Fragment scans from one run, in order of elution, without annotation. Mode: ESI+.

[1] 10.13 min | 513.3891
148.0414	205
187.1239	205
205.0970	239
206.1418	213
218.1500	171
226.2182	179
242.9106	188
256.2616	555
283.1681	222
325.2704	179
327.1985	248
329.0770	179
355.1966	341
378.0557	290
446.9897	256
447.2575	205
469.3165	640
473.1975	179
495.3893	230
510.3945	171
510.5970	171
510.8873	162
511.2951	384
511.4198	470
511.4734	341
511.5756	307
511.8137	376
513.3855	999

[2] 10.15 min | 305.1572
80.0466	84
113.0600	87
118.9266	67
197.0807	98
243.1134	94
286.1220	71
303.1064	141
303.1348	195
305.1565	999

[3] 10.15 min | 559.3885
88.0465	61
99.0781	66
109.1029	42
124.0846	42
158.9643	50
175.0942	48
203.1290	68
205.1205	131
319.1411	55
319.7259	55
324.8823	55
372.3633	44
415.2255	46
416.2296	37
510.4197	35
515.3170	129
517.3353	39
519.2847	35
523.4478	44
540.3462	37
556.4066	35
557.3616	63
559.3807	999

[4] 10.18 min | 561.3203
124.0838	59
147.0629	55
155.0620	46
226.1172	40
230.1731	38
253.1431	40
282.2765	79
309.3439	75
310.3087	155
311.3138	38
331.1665	49
369.2231	38
388.2721	55
393.2138	31
399.1750	62
399.3343	46
412.2784	37
457.2735	59
473.2790	62
515.3129	31
516.2994	31
516.3267	35
519.5350	37
558.8522	37
559.3774	964
559.5172	430
559.5626	55
561.3245	999

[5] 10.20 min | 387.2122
128.1040	129
173.0721	116
181.9691	142
271.1642	193
300.0891	206
304.9706	155
318.9858	116
341.1981	754
366.2963	110
370.7195	116
385.1152	187
385.1759	187
385.2500	999
385.2938	110

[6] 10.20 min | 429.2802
137.0188	61
154.1245	77
157.1036	57
173.1337	44
187.1130	53
191.1145	101
345.8010	46
427.3035	999
427.3449	40

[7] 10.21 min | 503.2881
149.1326	43
218.9125	57
263.1783	45
332.2642	41
336.9795	39
341.1973	36
444.4209	39
457.2863	132
458.2830	30
500.3391	52
500.6732	41
501.3278	89
501.3610	43
501.4173	28
501.4983	32
503.2831	999

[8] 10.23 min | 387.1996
168.0758	32
183.0641	36
189.0094	34
239.7357	47
341.1927	131
368.3861	38
371.2195	36
385.2241	83
385.2559	197
385.3473	40
387.2027	999

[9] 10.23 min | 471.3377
81.0716	46
86.0952	38
87.0486	58
98.9829	28
145.0867	45
229.1990	41
255.2736	54
305.2463	33
358.8418	51
413.3766	48
451.3665	31
468.2598	48
468.3714	35
468.4216	66
468.5404	33
468.8041	46
468.9882	38
469.2087	30
469.3066	28
469.3761	30
471.3343	999

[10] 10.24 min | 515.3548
87.0438	49
98.9779	53
107.0586	47
192.0656	47
198.9769	47
241.1246	64
282.1456	38
283.2727	68
287.0031	45
348.1864	38
365.2783	36
373.3782	64
388.7628	77
411.2598	49
447.0250	45
469.3058	77
487.3152	66
497.3265	42
497.3833	38
512.1470	42
512.3964	36
512.5065	53
513.3564	77
513.3905	98
515.3569	999

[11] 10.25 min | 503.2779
91.0544	53
95.0763	60
144.0601	46
161.0816	49
226.1573	51
279.0770	51
327.2410	56
400.2495	37
416.2244	70
437.1916	60
457.2845	202
458.2579	58
463.1833	53
500.4025	72
500.5203	53
501.2784	95
501.3420	174
503.2849	999

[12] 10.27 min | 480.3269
98.9829	343
173.1271	373
221.1382	298
227.1997	581
268.1756	999
311.1385	403
312.1295	239
377.1574	373
446.1938	328
459.3320	328
465.3887	850
478.4297	343
480.3221	641

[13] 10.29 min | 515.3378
97.0285	360
98.9871	340
115.9642	310
155.0678	280
165.0839	210
175.0313	240
185.1127	300
200.2014	360
264.1706	250
277.0018	420
334.2932	190
411.2757	210
432.9852	300
469.1610	240
469.3245	300
472.9306	180
489.8301	220
512.3803	280
512.5168	999
512.7944	170
513.1342	180
513.3366	839
513.5104	180

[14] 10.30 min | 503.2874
111.1188	285
115.0723	371
189.1275	385
190.0448	228
241.1073	342
301.9617	228
339.1552	328
353.2317	271
357.1923	585
379.1126	342
437.1900	371
458.2713	471
498.5154	271
500.3610	371
501.0096	371
501.2299	456
501.2937	285
501.3484	999
501.3950	528
501.4541	257
501.5071	685

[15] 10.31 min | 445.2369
99.0403	48
266.1282	48
327.6835	59
341.1937	53
349.0934	46
354.6787	53
389.7125	70
390.7018	72
399.2177	35
399.2518	120
400.2462	55
408.8270	61
442.2151	42
443.1051	66
443.2050	37
443.2960	331
443.3319	278
443.5080	42
445.2412	999

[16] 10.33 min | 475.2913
89.0573	104
98.9848	246
284.1742	108
319.2307	66
364.1812	66
429.9664	97
432.9937	62
436.3586	125
459.2839	73
468.4955	55
471.2268	59
472.2508	114
472.3026	166
472.3430	232
472.3888	55
473.2712	361
473.3150	999
475.2935	62

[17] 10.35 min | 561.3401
84.0365	36
124.0879	59
173.1571	52
226.1199	47
251.0560	36
265.0879	28
266.8345	45
274.2227	35
280.0935	42
282.2827	31
310.3063	90
316.9525	50
469.3092	63
471.3285	40
483.2819	54
489.3386	30
509.5448	31
511.0301	35
515.3200	127
517.3226	47
518.6112	30
521.2741	31
541.3760	42
559.1335	50
559.3212	66
559.3812	999
559.5108	222
559.5597	61

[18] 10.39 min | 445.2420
151.0721	52
191.1388	50
277.8089	47
307.2590	52
342.9010	56
353.6755	63
366.1372	38
381.9439	75
399.2255	88
424.1009	50
426.3036	54
436.0898	50
442.9999	50
443.2536	47
443.3264	346
445.2406	999

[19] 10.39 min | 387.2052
168.0124	329
216.9216	193
241.1031	284
302.1626	397
322.9642	250
340.3412	284
341.1857	715
342.1969	534
370.9559	420
385.2492	999

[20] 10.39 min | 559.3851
101.0373	74
124.0864	80
228.1001	51
231.0896	90
263.2379	58
276.2437	55
322.9727	96
330.8474	64
347.2464	61
371.2315	87
393.2097	55
429.2073	74
457.2770	71
476.9586	58
515.3136	183
516.3024	74
520.9678	55
525.9608	77
538.7626	106
539.4240	55
542.9255	100
556.2956	84
556.3682	260
556.4559	106
557.3717	190
559.3817	999

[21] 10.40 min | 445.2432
205.1055	57
216.0082	43
254.9780	52
317.0019	30
341.1964	68
369.2248	47
385.7785	47
399.2383	116
404.9530	41
442.3804	55
443.3278	304
445.2401	999

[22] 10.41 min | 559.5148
87.0286	94
203.1293	206
280.2600	50
285.1293	65
315.1882	59
342.7639	85
374.1839	79
381.8954	115
421.1083	53
427.2821	100
457.2744	141
457.3394	65
460.6974	62
473.2774	65
511.4205	53
513.3726	47
515.3206	112
516.3209	100
516.4011	68
521.7587	82
556.3795	197
556.4486	47
557.0143	53
557.3715	106
557.4565	76
557.5325	106
559.5195	999

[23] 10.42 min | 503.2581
98.9847	328
171.1436	468
226.1221	343
269.1235	452
291.2696	296
305.8038	406
307.2619	468
399.2322	437
401.2494	343
411.2646	390
412.1022	452
437.1925	406
439.9924	390
446.2530	296
447.1236	437
457.2693	265
458.2897	359
476.1767	390
481.8272	250
488.3987	406
500.3600	593
500.5138	265
501.3141	312
501.3566	999
501.4445	468
501.5312	265

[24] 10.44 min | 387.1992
95.0808	49
129.0454	58
133.0908	43
137.1292	40
149.1308	60
152.8252	56
174.0466	43
187.0435	62
205.1981	34
232.9777	66
283.1495	75
341.1620	62
341.2019	62
341.9647	66
342.1938	49
344.9745	47
382.3717	30
385.1682	47
385.2575	476
385.2924	130
387.1989	999

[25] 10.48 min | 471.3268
117.0527	44
167.1097	42
183.1776	48
193.1849	38
222.0307	48
242.2780	84
302.9615	61
381.7914	50
406.9519	32
424.8149	31
425.2881	46
427.2627	31
451.2776	42
468.4112	53
469.3179	84
469.4145	48
471.3272	999

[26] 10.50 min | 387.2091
87.0423	116
149.1331	123
253.0911	147
283.2492	135
287.1336	178
311.2916	159
323.1203	116
327.1812	153
341.1850	368
348.8916	135
368.3966	147
369.3870	147
371.2315	123
385.2540	999
385.3002	349
385.3412	135
385.4688	104

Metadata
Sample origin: Homo sapiens
Instrument: maXis
Study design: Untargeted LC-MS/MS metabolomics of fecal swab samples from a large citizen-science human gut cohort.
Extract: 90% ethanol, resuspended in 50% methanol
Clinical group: unhealthy (not otherwise specified)
Material: feces
Title: AmericanGut3K dataset
Repository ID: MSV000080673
